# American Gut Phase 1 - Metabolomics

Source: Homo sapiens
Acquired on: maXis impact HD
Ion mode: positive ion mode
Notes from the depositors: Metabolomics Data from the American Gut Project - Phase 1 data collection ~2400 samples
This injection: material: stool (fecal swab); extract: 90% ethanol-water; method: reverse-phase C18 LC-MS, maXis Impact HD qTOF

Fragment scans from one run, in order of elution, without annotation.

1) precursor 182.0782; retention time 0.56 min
81.0472;5%,87.0489;6%,97.9683;30%,119.0469;15%,123.0442;36%,131.9726;5%,136.0768;100%,137.0779;8%,141.9593;29%,152.8886;5%,153.0000;6%,159.9711;17%,165.0552;74%,166.0590;8%,168.0937;6%,172.9896;5%,175.9846;5%,182.0771;46%

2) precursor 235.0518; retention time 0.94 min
100.9921;8%,119.0026;8%,120.0068;8%,130.9557;8%,143.0070;11%,158.9229;9%,161.0132;16%,163.0263;20%,181.0352;9%,189.0422;15%,195.0148;7%,195.9463;6%,207.0538;46%,207.1982;6%,208.0571;6%,211.9932;9%,225.0634;12%,235.0479;100%

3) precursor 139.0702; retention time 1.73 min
79.9486;100%,114.9712;48%,116.9665;70%,126.9714;61%

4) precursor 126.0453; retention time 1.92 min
81.0690;9%,84.9603;100%,97.9887;6%,102.9500;7%,115.9610;8%,115.9983;13%,121.0335;13%,126.0442;40%

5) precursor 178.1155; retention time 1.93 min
84.9602;42%,103.0403;42%,119.0206;61%,119.0493;100%,123.9813;54%,124.9434;32%,146.0146;61%,150.9508;53%,151.0071;54%,155.9810;51%

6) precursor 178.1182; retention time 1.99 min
90.0646;38%,91.0537;35%,119.0476;100%,120.0530;32%,153.0605;23%,153.9536;22%,159.9907;23%,163.0573;22%

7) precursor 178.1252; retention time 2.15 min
91.0514;8%,118.0934;4%,119.0506;32%,121.0671;5%,130.9629;3%,137.9714;4%,142.9790;4%,158.9733;6%,159.9720;2%,178.1249;100%

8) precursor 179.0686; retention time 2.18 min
91.0536;17%,119.0517;100%,132.0080;9%,150.0131;13%,154.9455;11%,162.1252;13%,179.0707;54%

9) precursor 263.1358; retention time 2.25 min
261.1308;100%,263.1369;26%

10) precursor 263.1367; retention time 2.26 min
261.1308;100%,263.1365;26%

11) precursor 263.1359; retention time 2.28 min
261.1311;100%,263.1370;27%

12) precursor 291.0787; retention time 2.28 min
133.0186;4%,136.0750;10%,159.0515;6%,170.0393;6%,178.9939;5%,189.9906;5%,223.0367;7%,230.9821;6%,231.0762;6%,244.1023;7%,269.0124;5%,272.1160;5%,288.2629;5%,289.0896;100%,291.0830;43%

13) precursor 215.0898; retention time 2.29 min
106.0738;7%,124.0850;6%,139.0242;11%,161.9857;9%,163.0312;13%,169.1261;6%,179.0583;10%,179.1176;8%,182.0473;8%,215.0894;100%

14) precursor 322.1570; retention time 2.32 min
303.1411;100%,304.1422;11%,322.1568;27%

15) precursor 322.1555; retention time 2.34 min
303.1425;100%,304.1447;15%,322.1554;27%

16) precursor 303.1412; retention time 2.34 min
96.0805;6%,97.1022;6%,105.0719;5%,158.1185;7%,160.0750;7%,161.0509;8%,165.0444;5%,199.1632;8%,214.2151;6%,225.0570;6%,241.0584;7%,255.1118;6%,263.8164;7%,269.1022;6%,277.9713;8%,279.9935;5%,301.0832;8%,303.1427;100%

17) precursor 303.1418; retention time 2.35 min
81.0319;7%,99.0430;7%,100.0842;6%,114.0653;7%,190.9798;10%,195.0823;6%,215.0616;6%,230.0039;7%,235.1427;7%,241.1129;6%,247.0456;6%,259.9897;7%,273.1345;9%,274.0442;6%,275.1249;6%,284.0887;8%,301.1478;11%,303.1411;100%

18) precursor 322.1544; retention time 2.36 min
171.1413;5%,303.1400;100%,304.1443;24%,322.1555;23%

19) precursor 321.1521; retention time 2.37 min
226.8979;2%,235.0834;2%,261.1447;2%,299.0389;3%,303.1418;45%,304.1458;7%,319.0928;2%,319.1313;6%,321.1532;100%

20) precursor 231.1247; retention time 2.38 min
87.1002;81%,102.0544;88%,107.0531;78%,107.0880;81%,115.9544;78%,134.0088;78%,136.0755;59%,153.0894;100%,157.9628;78%,161.0408;84%,175.9048;59%,188.1059;88%,190.9290;75%,202.0166;69%,202.0609;84%,205.0007;63%,207.0302;59%,213.1186;81%

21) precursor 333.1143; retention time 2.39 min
79.0525;6%,151.1022;9%,157.0103;6%,177.1245;7%,178.0592;5%,187.0009;7%,187.0647;5%,195.0973;6%,208.0928;6%,231.0821;13%,269.9799;6%,289.0918;10%,293.8934;5%,316.1446;7%,317.0313;8%,326.1211;10%,331.2134;6%,333.1132;100%

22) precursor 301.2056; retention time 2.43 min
89.0606;25%,133.0862;25%,177.1124;16%,195.1227;4%,283.1755;100%,284.1790;17%

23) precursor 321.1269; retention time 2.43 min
319.1371;100%,321.1309;28%

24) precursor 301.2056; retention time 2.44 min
89.0602;23%,133.0868;27%,177.1127;13%,283.1752;100%,284.1807;13%

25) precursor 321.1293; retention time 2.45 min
261.1315;9%,319.1371;100%,321.1332;13%

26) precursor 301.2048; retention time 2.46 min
89.0606;28%,133.0860;31%,177.1124;16%,283.1752;100%,284.1776;13%

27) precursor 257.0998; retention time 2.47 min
81.0328;5%,133.0854;6%,156.0135;6%,170.9300;6%,180.0637;7%,189.9924;4%,200.0642;8%,205.0372;7%,214.9969;7%,220.9266;4%,239.1505;7%,241.1107;8%,257.0990;100%

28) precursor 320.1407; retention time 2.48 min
261.1326;73%,262.1382;7%,288.7427;4%,303.1403;9%,306.8665;3%,320.1393;100%

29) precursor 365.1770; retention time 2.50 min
116.0750;7%,117.0599;8%,124.0310;8%,140.0612;9%,184.0671;8%,238.1045;9%,253.0794;7%,263.9868;10%,279.0013;7%,287.1245;12%,307.1823;10%,314.0726;8%,345.1579;9%,346.1490;12%,347.1677;48%,361.2590;10%,363.1804;8%,365.1792;100%

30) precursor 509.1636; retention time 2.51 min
215.1172;16%,239.0852;7%,243.1378;6%,244.2218;7%,255.1743;6%,285.1236;8%,296.0147;7%,333.0715;7%,344.8633;10%,373.1548;8%,402.1846;7%,427.1970;8%,465.5314;7%,492.0667;11%,500.1531;7%,507.0534;8%,507.2077;7%,509.1632;100%

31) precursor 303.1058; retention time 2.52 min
116.0652;5%,121.0831;5%,164.9294;4%,200.9984;5%,214.1170;4%,233.0660;4%,242.0519;4%,243.1340;6%,260.1308;7%,264.1340;6%,271.9696;5%,275.1288;5%,281.1077;4%,285.1813;6%,286.1056;5%,301.1161;6%,301.2127;6%,303.1057;100%

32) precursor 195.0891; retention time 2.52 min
110.0752;3%,111.0667;6%,138.0666;25%,167.9884;8%,177.0723;4%,177.1142;7%,177.9523;4%,180.9972;5%,188.9241;3%,195.0897;100%

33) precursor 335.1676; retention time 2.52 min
101.0683;12%,120.0817;8%,135.9784;10%,157.1368;10%,189.1107;9%,203.0438;12%,205.0653;9%,217.9158;8%,227.1977;12%,254.1035;10%,303.1411;100%,304.1397;8%,305.1479;9%,306.1237;9%,317.1019;8%,319.2046;13%,333.1093;9%,335.1665;96%

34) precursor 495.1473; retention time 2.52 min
133.0997;9%,161.0957;10%,178.0943;11%,221.0754;10%,222.0299;9%,265.1114;9%,284.9729;11%,316.0989;9%,321.2365;10%,322.0571;10%,355.9550;10%,375.1817;14%,392.0846;9%,393.1328;10%,453.8732;9%,493.1284;12%,493.1670;11%,495.1472;100%

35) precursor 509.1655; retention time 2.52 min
144.0993;9%,187.9743;11%,194.9275;7%,216.0969;9%,227.0626;8%,237.1519;7%,287.1414;7%,300.0850;9%,327.0029;10%,328.0515;10%,331.1666;8%,361.1298;8%,365.0731;8%,395.2099;10%,405.0137;16%,405.0849;8%,455.6639;10%,509.1686;100%

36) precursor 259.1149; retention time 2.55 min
109.0779;6%,116.0693;8%,128.1065;6%,146.0952;9%,156.0818;7%,164.9156;7%,189.0082;6%,196.0657;6%,198.9286;11%,200.0591;11%,230.9985;8%,235.0545;6%,240.2317;5%,246.1178;9%,259.1124;100%

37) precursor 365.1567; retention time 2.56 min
363.1630;100%,365.1600;29%

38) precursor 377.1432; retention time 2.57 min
96.0605;6%,128.0739;5%,172.1444;6%,190.0951;4%,193.0185;4%,207.0422;6%,211.0291;5%,220.0338;5%,226.0171;4%,227.1997;5%,232.0109;4%,249.0431;4%,273.0851;6%,273.1257;5%,275.1045;20%,335.1686;5%,368.1780;4%,377.1411;100%

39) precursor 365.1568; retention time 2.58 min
305.1575;4%,363.1634;93%,365.1576;100%

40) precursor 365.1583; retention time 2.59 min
305.1577;10%,363.1628;100%,365.1565;20%

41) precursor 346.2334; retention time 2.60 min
89.0606;44%,133.0861;40%,177.1130;16%,221.1382;4%,327.2014;100%,328.2046;34%,329.2085;5%,344.2259;4%

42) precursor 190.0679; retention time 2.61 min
76.8988;7%,84.9590;5%,104.0441;5%,117.0358;6%,133.0674;5%,135.0509;7%,146.0413;4%,148.0585;5%,152.0583;5%,159.0276;6%,161.0116;4%,161.0624;33%,162.0719;4%,167.9687;5%,168.0528;6%,181.0414;6%,190.0701;100%

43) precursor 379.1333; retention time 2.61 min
319.1373;14%,377.1430;100%,379.1364;26%

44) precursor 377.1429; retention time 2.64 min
89.0581;2%,98.0590;3%,187.1080;3%,214.0915;3%,249.9821;2%,255.2372;3%,256.0068;2%,300.1634;3%,303.1236;3%,319.1406;15%,320.1386;3%,321.1166;2%,334.1215;3%,349.0321;2%,371.0532;2%,375.1608;5%,375.2108;3%,377.1417;100%

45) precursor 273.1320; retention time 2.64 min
79.0557;6%,82.0375;4%,85.0861;5%,128.9683;4%,133.0625;5%,140.1153;4%,145.0781;4%,152.0151;6%,166.0163;4%,191.1090;9%,194.0879;7%,208.9872;5%,213.0049;4%,229.0898;4%,230.2409;4%,255.2274;4%,256.1163;5%,273.1299;100%

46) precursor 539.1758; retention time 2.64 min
123.1163;9%,226.0716;10%,236.9351;9%,255.1147;8%,277.0317;8%,278.9511;9%,371.1843;14%,375.1987;8%,375.2223;13%,375.9494;9%,414.1379;8%,419.2184;16%,438.7836;9%,439.1254;10%,441.8644;9%,480.1956;9%,517.9943;8%,539.1765;100%

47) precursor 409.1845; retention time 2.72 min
349.1833;11%,407.1886;100%,409.1851;14%

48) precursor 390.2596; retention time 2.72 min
89.0606;39%,133.0862;43%,177.1135;19%,221.1382;5%,371.2279;100%,372.2307;26%,373.2346;6%,388.2537;17%

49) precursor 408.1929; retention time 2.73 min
349.1830;53%,350.1855;11%,408.1924;100%

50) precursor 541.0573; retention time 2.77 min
156.0116;41%,271.0320;100%,272.0332;12%,273.0278;9%

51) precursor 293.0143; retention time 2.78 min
137.0037;5%,137.0736;7%,147.0916;7%,151.0729;6%,164.1034;7%,173.1371;7%,183.9391;5%,202.1046;6%,207.0708;7%,213.0142;7%,215.2257;13%,237.1097;6%,248.1066;8%,248.9587;6%,276.1754;7%,291.0963;5%,291.1383;6%,293.0130;100%

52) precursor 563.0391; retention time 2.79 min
100.0880;8%,135.0809;7%,179.0866;7%,213.2615;9%,213.9110;7%,215.0663;7%,275.1340;8%,293.0153;100%,294.0247;22%,295.0110;11%,311.0285;13%,363.0109;8%,369.9044;7%,387.0119;6%,409.1958;7%,423.4147;7%,434.2261;9%,547.5931;12%

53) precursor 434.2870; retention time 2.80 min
89.0606;35%,133.0864;39%,177.1126;20%,221.1378;6%,415.2542;100%,416.2584;22%,417.2606;5%,432.2809;30%

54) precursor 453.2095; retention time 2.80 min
451.2144;100%,453.2106;79%

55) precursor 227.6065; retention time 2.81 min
100.9922;4%,108.9778;5%,139.0531;17%,145.0160;11%,148.0545;5%,161.0648;29%,163.0271;25%,174.0759;6%,181.0390;8%,183.0779;34%,189.0421;26%,205.0911;100%,207.0530;36%,226.0980;4%

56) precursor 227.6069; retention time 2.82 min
89.0613;10%,126.0424;23%,139.0536;18%,145.0172;29%,151.1384;7%,159.0334;9%,161.0648;51%,163.0308;26%,174.0733;12%,180.1027;17%,182.0737;7%,183.0792;66%,189.0447;20%,204.9746;9%,205.0928;100%,205.1215;9%,207.0546;42%,208.0972;25%

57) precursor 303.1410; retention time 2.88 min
149.1361;7%,151.0789;5%,159.0992;5%,190.0888;6%,211.0467;8%,213.1232;5%,218.0183;5%,229.1308;6%,257.0372;6%,261.9630;7%,263.0222;7%,283.1085;6%,284.1966;7%,287.0120;6%,287.1311;7%,301.0670;6%,301.1104;5%,303.1415;100%

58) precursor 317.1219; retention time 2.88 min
104.0630;9%,125.0723;7%,147.1185;7%,151.1135;7%,156.0999;8%,168.1089;13%,180.0768;9%,180.8883;11%,221.9044;8%,242.9396;9%,253.9943;7%,255.2341;9%,271.0848;7%,275.1013;6%,314.8731;11%,315.0801;8%,315.1407;11%,317.1205;100%

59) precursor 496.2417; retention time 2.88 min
147.0737;6%,162.1886;7%,231.0632;4%,245.9176;4%,279.9158;6%,280.1216;5%,293.1420;5%,358.0679;4%,383.1958;5%,387.2393;4%,395.0803;5%,397.9311;5%,407.1922;12%,450.2382;5%,451.2159;13%,455.1514;4%,459.1469;5%,496.2453;100%

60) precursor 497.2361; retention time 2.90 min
495.2421;100%,497.2367;97%
